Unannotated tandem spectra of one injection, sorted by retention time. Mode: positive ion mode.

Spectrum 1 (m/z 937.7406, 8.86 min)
	197.0117 -> I=150
	198.9905 -> I=131
	213.0063 -> I=325
	214.9855 -> I=399
	229.0012 -> I=999
	232.9963 -> I=167
	247.0113 -> I=196
	247.1295 -> I=106
	248.9912 -> I=79
	335.2191 -> I=179
	435.2794 -> I=70
	567.4000 -> I=318
	603.5349 -> I=93
	625.5133 -> I=103
	637.4785 -> I=78
	655.4870 -> I=217
	849.6575 -> I=873
	919.7260 -> I=40

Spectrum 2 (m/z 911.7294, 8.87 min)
	121.1009 -> I=36
	247.1295 -> I=158
	317.2083 -> I=44
	317.7450 -> I=35
	335.2189 -> I=176
	380.1933 -> I=30
	541.3849 -> I=187
	567.3988 -> I=124
	577.5157 -> I=109
	599.4996 -> I=119
	629.4723 -> I=70
	655.4872 -> I=144
	671.5186 -> I=41
	771.6105 -> I=48
	809.3811 -> I=37
	823.6414 -> I=999
	872.8502 -> I=39
	911.7243 -> I=130

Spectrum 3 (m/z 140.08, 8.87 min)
	111.0919 -> I=30
	116.9721 -> I=999
	122.0714 -> I=372
	123.0552 -> I=33
	123.0918 -> I=138
	126.9675 -> I=26
	140.0816 -> I=597

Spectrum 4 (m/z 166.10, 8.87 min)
	115.9643 -> I=69
	116.9721 -> I=21
	124.0870 -> I=999
	125.0711 -> I=69
	125.0821 -> I=35
	125.0899 -> I=24
	142.9667 -> I=56
	148.0868 -> I=35
	148.1118 -> I=137
	151.0749 -> I=41
	166.0973 -> I=588

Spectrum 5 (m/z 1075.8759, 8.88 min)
	171.0139 -> I=219
	197.0116 -> I=173
	213.0065 -> I=270
	214.9858 -> I=250
	229.0010 -> I=999
	232.9960 -> I=182
	239.1121 -> I=81
	247.0120 -> I=297
	254.9619 -> I=132
	254.9994 -> I=111
	267.0892 -> I=228
	268.9781 -> I=71
	281.1055 -> I=203
	283.0845 -> I=153
	297.1006 -> I=85
	325.0770 -> I=215
	601.4879 -> I=419
	769.6738 -> I=301

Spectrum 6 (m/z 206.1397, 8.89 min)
	136.0870 -> I=27
	148.0866 -> I=57
	163.0982 -> I=23
	164.0931 -> I=68
	165.1134 -> I=51
	189.0902 -> I=28
	189.1130 -> I=61
	191.1427 -> I=999
	206.1396 -> I=105

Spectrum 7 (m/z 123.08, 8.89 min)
	104.2691 -> I=29
	123.0792 -> I=999

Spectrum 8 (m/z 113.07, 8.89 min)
	113.0597 -> I=109
	113.0713 -> I=520
	113.0837 -> I=119
	113.0905 -> I=702
	113.1074 -> I=999

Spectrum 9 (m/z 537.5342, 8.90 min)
	281.2946 -> I=226
	282.2787 -> I=999
	299.3051 -> I=145

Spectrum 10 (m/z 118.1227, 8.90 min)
	100.1124 -> I=347
	118.1227 -> I=999

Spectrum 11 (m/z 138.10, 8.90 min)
	107.0605 -> I=7
	109.0761 -> I=13
	110.0713 -> I=13
	111.0917 -> I=84
	120.0553 -> I=10
	121.0761 -> I=346
	123.0778 -> I=7
	138.1023 -> I=999

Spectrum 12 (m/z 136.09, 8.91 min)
	107.0607 -> I=19
	109.0762 -> I=296
	119.0605 -> I=73
	136.0868 -> I=999

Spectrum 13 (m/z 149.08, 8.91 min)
	105.0337 -> I=273
	107.0606 -> I=148
	108.0559 -> I=141
	108.0684 -> I=101
	109.0637 -> I=24
	111.0442 -> I=14
	121.0284 -> I=246
	121.0647 -> I=15
	121.1014 -> I=19
	122.0714 -> I=629
	131.0492 -> I=23
	132.0554 -> I=58
	140.0817 -> I=168
	149.0820 -> I=999

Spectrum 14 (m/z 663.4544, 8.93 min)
	383.1405 -> I=71
	439.2029 -> I=350
	495.2649 -> I=999
	551.3242 -> I=176

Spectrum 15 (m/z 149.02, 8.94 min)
	105.0338 -> I=205
	107.0603 -> I=84
	107.0862 -> I=9
	108.0561 -> I=109
	108.0683 -> I=118
	109.0638 -> I=12
	121.0285 -> I=185
	121.0399 -> I=29
	121.1013 -> I=28
	122.0714 -> I=458
	131.0493 -> I=37
	132.0555 -> I=11
	140.0817 -> I=141
	149.0232 -> I=999

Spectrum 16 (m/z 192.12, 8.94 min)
	109.0762 -> I=286
	110.0716 -> I=607
	111.0795 -> I=365
	112.0872 -> I=237
	119.0492 -> I=79
	122.0713 -> I=55
	124.0871 -> I=216
	134.0713 -> I=240
	136.0871 -> I=55
	148.0858 -> I=58
	149.0820 -> I=225
	150.0778 -> I=46
	150.0915 -> I=46
	150.1026 -> I=338
	151.0976 -> I=999
	152.1054 -> I=313
	165.1136 -> I=57
	175.0976 -> I=559

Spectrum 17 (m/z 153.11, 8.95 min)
	101.0113 -> I=37
	107.0858 -> I=23
	109.0761 -> I=23
	109.1013 -> I=31
	110.0716 -> I=135
	111.0800 -> I=61
	111.0919 -> I=220
	112.0362 -> I=44
	112.0871 -> I=999
	117.9597 -> I=63
	126.1026 -> I=20
	135.1168 -> I=31
	135.9698 -> I=33
	136.0868 -> I=302
	153.1133 -> I=594

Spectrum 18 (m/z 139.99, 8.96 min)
	111.0918 -> I=43
	116.9720 -> I=999
	122.0713 -> I=383
	123.0553 -> I=49
	123.0916 -> I=107
	139.9872 -> I=31

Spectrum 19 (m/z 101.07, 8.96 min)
	101.0349 -> I=630
	101.0713 -> I=999
	101.0793 -> I=224
	101.1076 -> I=437

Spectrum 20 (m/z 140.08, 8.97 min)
	111.0918 -> I=38
	116.9721 -> I=999
	122.0713 -> I=398
	123.0556 -> I=50
	123.0917 -> I=148
	140.0817 -> I=642

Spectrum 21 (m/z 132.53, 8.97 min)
	101.0110 -> I=67
	105.0700 -> I=91
	109.9490 -> I=50
	112.0355 -> I=63
	113.9639 -> I=233
	115.0862 -> I=45
	115.9643 -> I=75
	116.9723 -> I=46
	117.9597 -> I=999
	118.9673 -> I=224

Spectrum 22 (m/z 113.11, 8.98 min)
	113.0597 -> I=114
	113.0713 -> I=495
	113.0835 -> I=141
	113.0903 -> I=826
	113.1074 -> I=999

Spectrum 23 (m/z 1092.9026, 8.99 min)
	171.0141 -> I=189
	197.0115 -> I=104
	213.0066 -> I=319
	214.9859 -> I=196
	229.0009 -> I=999
	232.9961 -> I=107
	239.1119 -> I=197
	247.0121 -> I=260
	254.9626 -> I=106
	254.9974 -> I=88
	267.0884 -> I=362
	281.1047 -> I=308
	283.0858 -> I=71
	325.0781 -> I=178
	339.0946 -> I=71
	391.3070 -> I=72
	601.4836 -> I=970
	769.6722 -> I=538

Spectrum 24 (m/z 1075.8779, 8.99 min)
	171.0133 -> I=239
	197.0115 -> I=173
	213.0065 -> I=408
	214.9851 -> I=369
	229.0012 -> I=999
	232.9959 -> I=138
	239.1127 -> I=126
	240.9834 -> I=134
	247.0112 -> I=273
	254.9624 -> I=148
	254.9982 -> I=142
	267.0893 -> I=251
	281.1046 -> I=234
	283.0857 -> I=110
	297.1007 -> I=62
	325.0772 -> I=164
	601.4857 -> I=548
	769.6730 -> I=300

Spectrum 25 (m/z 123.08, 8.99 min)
	114.0203 -> I=32
	123.0792 -> I=999

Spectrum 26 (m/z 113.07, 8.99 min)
	113.0597 -> I=101
	113.0712 -> I=539
	113.0837 -> I=144
	113.0905 -> I=783
	113.1075 -> I=999

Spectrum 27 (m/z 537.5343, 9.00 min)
	281.2946 -> I=245
	282.2787 -> I=999
	299.3051 -> I=141

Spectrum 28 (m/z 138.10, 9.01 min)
	109.0765 -> I=16
	110.0714 -> I=35
	111.0554 -> I=12
	111.0919 -> I=87
	115.0506 -> I=9
	120.0555 -> I=15
	121.0761 -> I=363
	123.0792 -> I=8
	138.1024 -> I=999

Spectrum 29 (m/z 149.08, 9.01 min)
	105.0338 -> I=268
	107.0606 -> I=98
	108.0562 -> I=113
	108.0685 -> I=127
	109.0639 -> I=23
	111.0442 -> I=12
	121.0285 -> I=215
	121.0644 -> I=12
	121.1011 -> I=42
	122.0714 -> I=556
	131.0490 -> I=20
	132.0556 -> I=48
	140.0818 -> I=157
	149.0820 -> I=999

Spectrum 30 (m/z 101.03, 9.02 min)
	101.0349 -> I=870
	101.0714 -> I=999
	101.0793 -> I=175
	101.1077 -> I=400

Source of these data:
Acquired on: qExactive
Method: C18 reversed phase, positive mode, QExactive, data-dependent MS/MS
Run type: blank
Study: Fermentation Festival Samples GNPS
